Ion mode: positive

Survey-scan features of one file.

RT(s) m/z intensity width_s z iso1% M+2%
291 112.014 1.4e1 10 - - -
291 182.976 1.3e1 5 - - -
292 678.088 2.8e1 3 - - -
292 856.124 2.1e1 4 1 71 -
292 833.208 2.0e1 3 - - -
292 798.161 2.9e1 5 - - -
292 809.131 2.0e1 6 - - -
293 764.178 5.0e1 3 1 36 -
293 147.043 4.7e1 3 - - -
293 1594.338 3.8e1 4 - - -
293 1564.343 3.2e1 4 1 84 -
293 797.670 3.1e1 4 - - -
293 1596.336 2.3e1 3 - - -
293 177.056 5.1e1 5 - - -
293 648.080 2.9e1 5 - - -
293 783.168 2.6e1 4 - - -
293 211.134 1.3e1 4 - - -
294 413.064 2.8e1 5 1 42 32
294 398.055 1.4e1 4 - - -
295 413.571 1.4e1 6 - - -
295 385.126 5.0e1 3 1 24 -
295 577.160 3.8e1 5 - - -
296 509.134 3.9e1 3 - - -
296 301.073 3.3e1 3 - - -
297 128.953 5.0e1 29 - - -
297 596.282 1.4e1 5 - - -
297 596.170 1.2e1 3 - - -
297 141.961 3.5e1 8 - - -
297 175.147 1.7e1 3 - - -
297 159.964 1.1e1 4 - - -
298 717.199 2.5e1 3 - - -
298 596.164 1.3e1 5 - - -
298 595.170 5.1e1 5 - - -
298 145.928 1.2e1 3 - - -
299 207.066 4.1e1 3 - - -
299 579.160 1.6e1 3 - - -
300 115.962 2.2e1 4 - - -
300 671.181 5.8e1 5 - - -
300 700.193 1.6e1 4 - - -
302 569.819 3.2e1 2 - - -
302 158.000 1.6e1 6 - - -
302 139.985 1.3e1 5 - - -
303 771.207 3.5e1 3 - - -
303 209.152 1.8e1 4 - - -
304 594.263 2.0e1 4 - - -
304 493.138 1.3e1 5 - - -
304 186.956 3.9e1 10 - - -
304 331.083 2.0e1 4 - - -
305 609.176 5.6e1 3 - - -
305 112.017 1.6e1 5 - - -
306 111.021 3.8e1 7 - - -
306 580.170 1.3e1 5 - - -
307 141.961 3.7e1 16 - - -
307 447.187 2.7e1 2 - - -
307 171.993 1.5e1 9 - - -
307 159.961 1.3e1 3 - - -
308 594.273 1.6e1 6 - - -
309 569.185 3.9e1 3 - - -
309 552.249 2.0e1 5 - - -
310 393.204 1.8e1 4 - - -
311 588.328 2.0e1 3 - - -
311 639.188 4.2e1 4 - - -
314 433.110 2.4e1 2 - - -
314 154.993 1.4e1 4 - - -
315 158.004 1.6e1 10 - - -
315 115.966 1.5e1 7 - - -
315 171.993 1.1e1 5 - - -
316 111.983 2.7e1 13 - - -
316 186.962 3.1e1 5 - - -
317 110.018 1.4e1 17 - - -
317 875.181 2.3e1 3 - - -
319 757.192 3.3e1 4 - - -
319 1040.179 3.1e1 4 - - -
319 1530.295 2.9e1 3 - - -
319 771.221 2.6e1 4 - - -
319 590.081 2.1e1 4 - - -
319 401.159 1.7e1 4 - - -
319 1007.235 5.3e1 3 - - -
319 757.209 2.9e1 6 - - -
319 731.247 1.0e1 4 - - -
320 589.077 2.4e1 3 - - -
320 494.679 2.4e1 4 - - -
320 525.123 2.2e1 5 - - -
320 565.169 2.0e1 4 - - -
320 115.964 1.3e1 6 - - -
321 354.085 2.0e1 4 - - -
322 195.142 2.0e1 3 - - -
323 149.135 1.1e1 4 - - -
324 520.219 1.9e1 6 - - -
324 154.994 1.5e1 4 - - -
324 185.114 1.3e1 4 - - -
325 186.958 3.7e1 10 - - -
325 171.996 1.4e1 12 - - -
326 859.170 1.1e1 3 - - -
328 775.205 1.0e1 3 - - -
328 154.989 1.6e1 3 - - -
329 659.191 4.3e1 3 - - -
329 145.931 1.3e1 5 - - -
329 520.227 1.1e1 4 - - -
329 111.520 1.2e1 7 - - -
329 102.092 1.1e1 4 - - -
331 186.959 3.8e1 14 - - -
331 110.019 1.3e1 5 - - -
332 331.086 3.3e1 3 - - -
332 331.076 4.5e1 5 - - -
333 759.211 5.5e1 4 - - -
333 516.151 2.6e1 3 - - -
333 115.968 1.5e1 4 - - -
333 171.994 1.5e1 13 - - -
333 169.975 1.1e1 4 - - -
334 128.953 5.4e1 19 - - -
334 715.198 2.0e1 4 1 50 -
334 154.986 1.1e1 4 - - -
334 609.259 1.0e1 4 - - -
334 801.226 3.7e1 4 1 49 -
334 835.256 2.2e1 6 - - -
335 433.236 4.6e1 3 - - -
335 271.192 2.3e1 4 - - -
335 557.155 2.7e1 5 - - -
335 635.303 1.6e1 4 - - -
336 596.304 1.3e1 3 - - -
337 112.016 2.4e1 6 - - -
337 145.928 1.2e1 4 - - -
338 111.989 1.6e1 7 - - -
339 660.202 3.4e1 4 - - -
339 139.991 1.1e1 5 - - -
340 720.216 2.2e1 5 - - -
340 599.307 2.2e1 4 - - -
340 743.263 1.0e1 4 - - -
341 154.993 1.4e1 6 - - -
342 158.006 1.4e1 4 - - -
342 567.165 5.3e1 3 - - -
343 711.191 2.6e1 4 - - -
343 659.168 3.4e1 4 - - -
343 112.014 1.5e1 3 - - -
343 182.984 1.1e1 4 - - -
345 128.955 4.7e1 3 - - -
345 772.217 2.9e1 4 - - -
345 114.972 1.1e1 12 - - -
346 112.017 2.1e1 12 - - -
347 158.002 1.4e1 4 - - -
347 115.966 1.2e1 3 - - -
348 186.957 3.4e1 19 - - -
349 141.960 4.5e1 37 - - -
349 331.087 3.3e1 4 - - -
349 580.139 2.3e1 5 - - -
349 595.295 1.0e1 3 - - -
349 236.945 1.0e1 7 - - -
350 156.967 1.2e1 6 - - -
350 169.980 1.7e1 5 - - -
350 171.998 1.1e1 5 - - -
351 558.164 4.0e1 4 1 38 -
353 154.992 1.8e1 10 - - -
354 128.952 5.1e1 19 - - -
354 111.984 2.2e1 7 - - -
356 121.029 1.5e1 3 - - -
357 128.954 4.9e1 6 - - -
357 139.037 2.9e1 3 - - -
359 1048.398 2.7e1 5 - - -
360 154.989 1.5e1 7 - - -
361 115.968 1.8e1 5 - - -
361 145.929 1.2e1 5 - - -
363 111.981 2.0e1 6 - - -
363 169.977 1.5e1 3 - - -
363 100.508 1.3e1 14 - - -
364 631.154 1.3e1 5 - - -
364 130.012 1.0e1 3 - - -
364 117.961 1.0e1 5 - - -
365 659.198 4.7e1 4 1 35 -
367 141.961 4.1e1 14 - - -
367 114.970 1.2e1 4 - - -
368 169.975 1.7e1 4 - - -
368 711.183 1.0e1 4 - - -
369 154.996 1.2e1 4 - - -
370 156.968 1.3e1 8 - - -
370 115.968 1.7e1 4 - - -
372 111.981 2.8e1 6 - - -
372 169.980 1.5e1 4 - - -
373 111.520 1.1e1 12 - - -
374 159.966 1.4e1 20 - - -
375 557.168 3.9e1 4 1 33 -
375 139.986 1.1e1 3 - - -
375 141.961 4.6e1 31 - - -
377 115.965 2.0e1 6 - - -
377 112.953 1.4e1 4 - - -
378 186.958 3.7e1 11 - - -
378 689.203 3.6e1 4 - - -
378 110.022 1.7e1 4 - - -
379 430.133 4.4e1 3 - - -
380 399.196 3.4e1 4 - - -
380 179.144 2.6e1 5 - - -
380 111.981 2.1e1 7 - - -
380 139.990 1.2e1 10 - - -
380 179.148 1.8e1 5 - - -
381 182.975 1.7e1 3 - - -
382 241.886 1.1e1 3 - - -
382 115.962 1.3e1 3 - - -
382 102.013 1.1e1 4 - - -
383 241.890 1.5e1 2 - - -
383 478.139 1.4e1 2 - - -
384 154.996 2.1e1 7 - - -
384 169.977 1.7e1 7 - - -
385 874.172 2.6e1 4 - - -
385 779.230 1.4e1 3 - - -
385 171.995 1.2e1 9 - - -
385 873.181 4.9e1 4 - - -
385 281.229 1.9e1 4 - - -
385 112.958 1.7e1 6 - - -
385 605.297 1.6e1 5 - - -
386 177.057 1.3e1 2 - - -
388 729.196 2.2e1 3 - - -
389 156.969 1.3e1 5 - - -
390 419.092 3.2e1 5 1 20 -
390 111.984 2.1e1 6 - - -
390 419.101 2.9e1 4 - - -
390 111.517 1.0e1 2 - - -
391 158.004 1.5e1 5 - - -
391 139.993 1.3e1 5 - - -
393 139.990 1.2e1 5 - - -
394 112.956 1.3e1 6 - - -
396 114.976 1.4e1 7 - - -
396 110.016 1.6e1 8 - - -
396 169.980 1.3e1 5 - - -
397 549.306 2.1e1 4 - - -
397 139.025 1.0e1 6 - - -
398 143.961 1.2e1 6 - - -
398 154.995 1.8e1 4 - - -
399 156.966 1.1e1 8 - - -
399 111.985 2.5e1 7 - - -
399 145.932 1.7e1 5 - - -
400 117.964 1.4e1 3 - - -
400 241.887 1.2e1 7 - - -
401 112.955 1.3e1 9 - - -
402 115.965 2.0e1 19 - - -
402 186.957 4.7e1 17 - - -
403 158.007 1.3e1 11 - - -
404 154.990 1.9e1 4 - - -
405 110.018 2.4e1 35 - - -
405 159.963 1.4e1 4 - - -
406 169.978 1.6e1 4 - - -
407 141.960 4.7e1 3 - - -
407 171.992 1.5e1 6 - - -
408 285.170 1.2e1 6 - - -
409 111.987 2.2e1 10 - - -
409 139.990 1.4e1 7 - - -
409 111.521 1.1e1 4 - - -
410 143.956 1.1e1 8 - - -
411 241.886 1.7e1 7 - - -
411 130.010 1.3e1 5 - - -
414 100.508 1.7e1 18 - - -
414 241.880 1.2e1 4 - - -
416 141.960 4.8e1 11 - - -
416 112.956 1.4e1 6 - - -
416 115.967 2.0e1 4 - - -
416 158.006 1.8e1 8 - - -
417 186.956 3.8e1 3 - - -
418 117.936 1.1e1 3 - - -
418 159.970 1.3e1 5 - - -
419 182.985 1.4e1 6 - - -
420 599.307 3.1e1 5 - - -
420 169.980 1.8e1 8 - - -
420 115.967 1.8e1 9 - - -
421 154.994 1.9e1 11 - - -
421 114.971 1.1e1 4 - - -
422 186.959 3.9e1 6 - - -
422 111.985 3.0e1 11 - - -
422 557.162 1.6e1 4 - - -
423 100.507 2.0e1 17 - - -
423 498.133 1.2e1 5 - - -
424 141.962 5.1e1 23 1 14 -
424 497.143 2.9e1 5 - - -
424 159.968 1.5e1 3 - - -
425 241.882 1.1e1 4 - - -
425 158.004 1.3e1 6 - - -
426 430.003 1.1e1 6 - - -
427 171.994 1.7e1 6 - - -
427 143.958 1.7e1 3 - - -
428 549.142 2.8e1 4 - - -
428 169.982 1.9e1 10 - - -
429 139.991 1.4e1 3 - - -
429 294.219 5.1e1 3 - - -
429 149.132 4.7e1 5 - - -
429 713.372 3.7e1 3 - - -
429 307.085 3.1e1 5 1 26 -
429 715.370 2.0e1 3 - - -
429 114.971 1.2e1 3 - - -
430 374.289 4.8e1 5 - - -
430 257.194 3.5e1 4 - - -
430 679.432 3.4e1 3 - - -
430 843.210 2.2e1 5 - - -
430 133.102 1.3e1 5 - - -
430 387.148 2.1e1 5 - - -
430 681.423 1.5e1 3 - - -
430 311.215 1.2e1 4 - - -
431 360.279 3.5e1 4 - - -
431 385.157 3.1e1 6 - - -
432 557.163 1.9e1 6 - - -
432 111.985 2.3e1 9 - - -
432 603.274 1.2e1 4 - - -
433 497.145 3.2e1 3 - - -
435 425.179 2.8e1 4 - - -
436 319.988 1.4e1 4 - - -
436 154.986 1.7e1 6 - - -
436 139.988 1.5e1 8 - - -
438 158.005 1.6e1 11 - - -
438 112.956 1.2e1 9 - - -
439 528.151 2.9e1 6 - - -
440 169.978 1.7e1 6 - - -
440 130.009 1.1e1 9 - - -
440 112.964 1.5e1 4 - - -
440 100.508 1.5e1 4 - - -
443 130.013 1.3e1 6 - - -
443 114.967 1.2e1 10 - - -
443 111.521 1.1e1 5 - - -
444 226.176 1.3e1 4 - - -
445 171.991 1.2e1 4 - - -
446 401.176 1.1e1 5 - - -
446 112.960 2.0e1 8 - - -
447 241.887 1.3e1 6 - - -
447 145.933 1.7e1 5 - - -
449 111.986 2.3e1 13 - - -
450 182.976 1.8e1 4 - - -
450 112.016 3.3e1 70 - - -
450 143.961 1.4e1 6 - - -
452 154.989 1.9e1 6 - - -
452 186.959 4.5e1 55 - - -
452 147.118 2.7e1 3 - - -
452 100.511 1.6e1 4 - - -
453 112.956 1.2e1 6 - - -
453 110.018 2.2e1 40 - - -
453 158.000 1.2e1 6 - - -
455 612.296 2.2e1 4 - - -
455 718.400 2.0e1 4 - - -
455 213.151 1.9e1 4 - - -
455 376.307 4.4e1 5 - - -
455 387.168 4.2e1 5 - - -
455 717.410 3.6e1 4 - - -
455 683.474 3.4e1 4 - - -
455 267.070 3.0e1 4 - - -
455 159.119 2.1e1 3 - - -
455 167.145 1.3e1 4 - - -
456 507.361 1.8e1 3 - - -
456 389.165 1.7e1 4 - - -
456 135.117 1.7e1 5 - - -
456 151.111 1.5e1 4 - - -
456 253.076 1.2e1 4 - - -
457 386.170 1.5e1 4 - - -
458 241.883 1.1e1 5 - - -
458 139.984 1.4e1 7 - - -
458 323.088 1.1e1 2 - - -
459 111.982 2.1e1 8 - - -
459 154.991 1.4e1 5 - - -
460 156.968 1.1e1 3 - - -
460 115.965 1.8e1 10 - - -
460 598.321 1.0e1 5 - - -
462 237.146 4.7e1 6 1 20 -
462 133.102 2.7e1 7 - - -
462 750.294 1.0e1 4 - - -
462 119.088 3.0e1 4 - - -
462 273.078 2.9e1 5 - - -
462 280.099 2.7e1 4 - - -
462 135.119 2.5e1 5 - - -
462 484.232 2.4e1 3 - - -
463 137.135 2.8e1 4 - - -
463 121.103 1.5e1 5 - - -
463 157.999 1.5e1 6 - - -
467 169.979 1.6e1 5 - - -
467 111.986 2.2e1 7 - - -
467 159.967 1.0e1 5 - - -
468 158.007 1.2e1 7 - - -
469 171.990 1.8e1 8 - - -
469 154.987 1.6e1 5 - - -
469 156.967 1.2e1 8 - - -
471 169.976 1.1e1 4 - - -
471 143.963 1.5e1 10 - - -
472 171.995 1.6e1 7 - - -
472 114.967 1.1e1 6 - - -
473 184.979 1.0e1 4 - - -
474 182.985 1.3e1 7 - - -
475 100.511 1.4e1 4 - - -
475 679.263 1.4e1 4 - - -
475 684.255 1.1e1 4 - - -
475 154.994 1.9e1 8 - - -
475 169.981 1.9e1 4 - - -
476 531.302 5.0e1 6 - - -
476 283.241 3.4e1 4 1 26 -
476 532.290 2.0e1 5 - - -
476 680.277 1.6e1 5 - - -
476 312.118 1.0e1 5 - - -
477 639.240 4.8e1 5 1 43 26
477 531.294 4.3e1 6 - - -
477 487.265 2.2e1 4 - - -
477 547.291 1.5e1 5 - - -
478 257.229 3.1e1 4 - - -
478 299.238 2.2e1 4 - - -
478 636.229 2.0e1 4 - - -
478 683.304 1.1e1 6 - - -
479 112.958 1.6e1 3 - - -
480 141.961 5.0e1 53 - - -
480 159.968 1.1e1 6 - - -
